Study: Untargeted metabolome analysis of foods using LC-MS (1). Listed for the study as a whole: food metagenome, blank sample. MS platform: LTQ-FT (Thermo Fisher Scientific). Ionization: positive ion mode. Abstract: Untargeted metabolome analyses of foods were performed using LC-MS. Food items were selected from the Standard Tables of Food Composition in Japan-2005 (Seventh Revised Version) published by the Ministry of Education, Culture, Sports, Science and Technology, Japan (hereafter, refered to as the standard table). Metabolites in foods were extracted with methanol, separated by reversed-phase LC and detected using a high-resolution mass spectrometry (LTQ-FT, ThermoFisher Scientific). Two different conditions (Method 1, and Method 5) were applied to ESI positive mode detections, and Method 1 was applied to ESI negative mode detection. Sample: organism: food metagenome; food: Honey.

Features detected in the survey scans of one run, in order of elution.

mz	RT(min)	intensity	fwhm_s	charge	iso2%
919.423	38.05	3.2e4	23	-	-
461.241	38.05	2.9e4	13	-	-
340.196	38.05	2.6e4	22	-	-
654.271	38.05	1.6e4	40	-	-
597.227	38.10	4.5e4	23	-	-
430.201	38.10	2.7e4	20	-	-
677.019	38.10	2.5e4	92	-	-
331.129	38.10	9.7e3	28	-	-
331.175	38.22	2.0e4	58	-	-
289.072	38.22	1.1e4	23	-	-
349.185	38.29	5.0e4	51	-	-
478.276	38.29	4.3e4	26	-	-
354.175	38.29	4.3e4	92	-	-
367.196	38.29	3.6e4	35	-	-
389.177	38.29	1.6e4	43	-	-
385.227	38.29	9.7e3	24	-	-
273.123	38.36	6.0e4	19	-	-
721.280	38.48	6.9e4	24	1	-
385.092	38.48	2.8e4	30	-	-
773.212	38.52	7.3e4	16	-	-
319.139	38.52	3.4e4	30	-	-
508.286	38.52	3.1e4	28	1	-
403.196	38.52	2.5e4	16	-	-
625.281	38.52	1.5e4	41	-	-
355.102	38.52	1.2e4	13	-	-
350.189	38.52	1.0e4	25	-	-
414.045	38.57	7.6e4	16	-	-
422.123	38.57	6.8e4	12	-	-
362.196	38.57	3.2e4	18	-	-
657.294	38.57	2.7e4	26	-	-
843.092	38.62	2.6e4	18	-	-
306.140	38.68	2.4e4	29	-	-
748.638	38.68	2.2e4	58	-	-
959.671	38.68	2.2e4	36	-	-
563.832	38.68	1.7e4	124	-	-
1066.439	38.68	1.5e4	29	-	-
579.208	38.68	1.3e4	15	-	-
425.177	38.68	9.6e3	22	-	-
653.263	38.73	5.1e4	113	-	-
706.313	38.73	4.4e4	92	1	-
